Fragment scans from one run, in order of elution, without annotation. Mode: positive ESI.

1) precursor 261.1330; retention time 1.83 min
Mass         rel_int
-------------------------
261.131      100
171.089      24
205.106      15
143.106      12
217.131      12
244.131      12
252.057      12
121.067      12
180.088      12
244.154      12
181.051      11
249.133      11
187.084      11
135.982      10
196.940      10
217.079      10
219.057      10
203.992      10

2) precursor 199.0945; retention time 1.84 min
Mass         rel_int
-------------------------
199.096      100
135.081      88
110.011      58
111.082      56
123.082      56
180.091      56
168.076      55
187.074      54
145.031      53
123.042      52
177.017      52
183.065      52
188.083      52
181.987      51
144.084      50
149.069      48
98.971       47
133.065      46

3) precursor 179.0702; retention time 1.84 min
Mass         rel_int
-------------------------
132.008      100
124.053      91
159.080      80
171.084      80
143.108      76
179.068      74
170.076      65
109.038      65
168.034      61
120.901      54
91.069       53
167.082      53
101.098      52
157.048      45
159.050      45
177.086      45
162.098      44
106.035      40

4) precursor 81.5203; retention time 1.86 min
Mass         rel_int
-------------------------
79.017       100

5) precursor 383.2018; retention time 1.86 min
Mass         rel_int
-------------------------
223.096      100
225.108      85
183.100      46
181.084      37
259.081      30
139.053      23
346.141      23
314.154      22
200.089      21
181.101      20
143.100      20
95.068       19
226.069      19
264.155      19
214.098      18
267.104      18
272.075      18
209.072      18

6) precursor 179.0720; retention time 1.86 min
Mass         rel_int
-------------------------
170.077      100
113.096      57
137.058      57
132.003      54
164.997      54
101.101      53
157.015      51
88.012       50
118.048      50
151.071      50
100.016      50
147.988      50
169.075      50
179.069      50
171.085      49
177.054      49
124.050      48
125.097      48

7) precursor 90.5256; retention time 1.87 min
Mass         rel_int
-------------------------
79.019       100
88.023       95
90.523       60

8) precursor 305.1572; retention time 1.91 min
Mass         rel_int
-------------------------
305.155      100
116.069      35
137.059      34
245.066      33
138.065      22
184.121      22
176.032      20
221.019      20
225.030      19
263.077      19
166.074      18
199.062      18
263.138      18
163.079      18
121.061      17
220.139      17
223.100      17
227.066      17

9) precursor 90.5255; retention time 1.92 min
Mass         rel_int
-------------------------
88.026       100
79.019       86
88.001       44

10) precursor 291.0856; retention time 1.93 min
Mass         rel_int
-------------------------
139.039      100
123.045      63
165.052      50
234.030      44
189.176      35
270.072      35
289.109      33
169.072      33
251.032      32
133.098      32
164.043      32
247.032      32
188.064      31
136.074      31
142.979      31
245.065      31
251.073      31
271.103      30

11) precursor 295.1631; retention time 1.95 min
Mass         rel_int
-------------------------
86.097       100
181.085      79
182.080      78
189.044      59
201.021      58
128.072      54
257.100      54
183.101      53
126.042      49
195.053      49
273.113      49
195.106      48
242.051      48
277.113      48
198.111      46
216.060      46
272.040      46
277.182      46

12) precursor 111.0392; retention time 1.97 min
Mass         rel_int
-------------------------
87.003       100
97.029       88
79.020       75
78.000       66
88.025       63
100.032      55
81.013       52
109.037      52
107.018      43
102.032      41
89.011       39
105.880      31
97.092       15
97.050       9

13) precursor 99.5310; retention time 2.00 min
Mass         rel_int
-------------------------
79.018       100
88.020       94
97.028       91
81.069       82
86.950       7

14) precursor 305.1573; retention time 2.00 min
Mass         rel_int
-------------------------
305.157      100
263.084      15
137.059      14
258.086      12
257.046      11
245.068      11
246.045      10
131.078      10
277.103      10
163.029      9
193.066      9
221.098      9
268.093      9
285.069      9
216.049      9
173.061      8
101.059      8
136.070      8

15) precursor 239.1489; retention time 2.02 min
Mass         rel_int
-------------------------
239.148      100
89.059       44
133.084      39
163.073      32
118.048      23
173.051      23
230.135      21
121.040      19
232.102      19
185.066      18
134.157      18
149.096      18
168.055      17
105.034      17
181.078      17
161.063      16
155.068      16
177.106      16

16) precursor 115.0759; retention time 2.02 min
Mass         rel_int
-------------------------
115.078      100
97.065       69
93.040       19
96.079       13
75.026       13
97.103       11
93.903       3

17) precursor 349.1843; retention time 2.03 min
Mass         rel_int
-------------------------
349.185      100
185.082      76
186.087      34
267.045      25
208.084      22
170.059      20
155.071      20
269.047      20
99.119       20
151.101      20
179.033      20
183.221      20
241.068      19
277.103      19
173.103      18
290.107      18
336.124      18
209.080      18

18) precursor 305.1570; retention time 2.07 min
Mass         rel_int
-------------------------
305.158      100
137.059      23
263.087      14
303.138      10
217.077      9
227.073      9
107.053      8
205.115      7
160.060      7
170.007      7
187.115      7
207.073      7
167.111      6
276.081      6
296.135      6
121.105      6
149.086      6
233.076      6

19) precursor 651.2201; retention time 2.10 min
Mass         rel_int
-------------------------
337.106      100
338.110      14
383.173      10
235.123      6
99.990       6
339.121      5
329.118      5
149.983      5
123.042      5
461.039      5
139.048      5
303.083      5
362.146      5
625.041      5
251.038      5
188.130      5
427.137      4
378.142      4

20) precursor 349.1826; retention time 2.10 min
Mass         rel_int
-------------------------
349.183      100
185.081      86
186.085      37
309.111      15
153.148      15
303.100      15
126.077      15
85.064       14
308.112      14
171.095      14
253.995      14
221.013      13
241.078      13
347.207      13
274.078      12
255.074      12
304.098      12
141.094      12

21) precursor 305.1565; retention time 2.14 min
Mass         rel_int
-------------------------
305.158      100
227.061      11
163.044      9
273.110      9
138.064      9
263.082      9
177.067      9
276.077      8
288.088      8
168.068      8
260.144      8
188.056      7
229.080      7
102.059      7
255.048      6
278.107      6
199.156      6
259.049      6

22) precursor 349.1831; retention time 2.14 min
Mass         rel_int
-------------------------
349.185      100
185.081      85
187.083      27
186.085      14
333.296      13
347.140      13
221.101      12
195.045      12
114.092      11
190.106      11
236.109      11
154.066      11
190.068      11
218.999      11
239.008      11
199.060      11
343.067      11
153.052      10

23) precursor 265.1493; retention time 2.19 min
Mass         rel_int
-------------------------
265.147      100
175.077      46
120.080      34
147.082      34
161.065      32
111.042      27
209.121      26
183.108      25
244.103      22
131.084      21
246.067      21
180.088      21
197.049      20
219.068      20
224.109      20
132.083      20
170.944      20
149.095      19

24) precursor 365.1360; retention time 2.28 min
Mass         rel_int
-------------------------
365.135      100
347.167      48
185.122      29
185.081      25
321.124      21
138.061      18
352.111      15
266.795      15
362.259      15
223.075      14
154.068      14
115.090      13
164.086      13
265.061      13
179.065      13
183.081      13
363.358      13
219.113      13

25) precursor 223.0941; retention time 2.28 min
Mass         rel_int
-------------------------
223.098      100
204.055      40
211.054      39
221.078      38
105.006      35
195.067      30
198.131      29
115.075      28
166.094      28
84.960       27
178.077      27
183.140      27
140.075      27
208.078      27
161.133      27
98.981       26
151.038      26
204.990      26

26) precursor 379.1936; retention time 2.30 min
Mass         rel_int
-------------------------
379.195      100
185.082      13
153.092      11
183.095      10
221.075      10
169.085      9
221.097      9
377.181      9
197.078      8
149.072      8
235.105      8
281.152      8
201.124      8
214.051      8
109.060      7
127.145      7
231.170      7
177.155      7

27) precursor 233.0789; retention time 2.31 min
Mass         rel_int
-------------------------
233.079      100
211.055      60
172.098      33
172.132      26
220.055      25
139.080      24
110.974      20
169.085      19
193.049      17
197.077      16
223.066      15
120.080      14
195.062      14
141.088      14
211.109      14
130.084      13
206.081      13
168.076      13

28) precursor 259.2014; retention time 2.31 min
Mass         rel_int
-------------------------
156.140      100
225.148      48
241.110      39
146.045      38
243.128      30
190.008      25
96.053       23
238.080      23
127.074      21
144.115      21
235.082      20
238.088      20
205.149      19
181.131      18
196.024      18
171.082      18
100.080      18
185.093      18

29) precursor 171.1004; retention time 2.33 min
Mass         rel_int
-------------------------
171.101      100
160.065      64
108.037      38
96.089       33
134.021      30
131.034      27
142.070      27
129.039      26
123.082      26
125.094      26
168.071      26
158.019      25
153.954      24
116.964      24
125.057      24
116.067      23
141.053      23
95.084       22

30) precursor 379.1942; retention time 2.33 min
Mass         rel_int
-------------------------
379.194      100
183.097      22
355.196      20
221.078      20
222.086      16
104.055      14
254.097      13
203.081      13
251.104      13
275.085      12
333.101      12
268.077      12
300.982      12
169.083      12
253.818      12
367.100      12
236.044      12
249.111      12

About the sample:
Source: Homo sapiens
MS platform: maXis (Bruker Daltonics maXis series)
Preparation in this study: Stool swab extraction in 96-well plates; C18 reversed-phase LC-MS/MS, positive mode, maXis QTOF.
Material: human stool
Data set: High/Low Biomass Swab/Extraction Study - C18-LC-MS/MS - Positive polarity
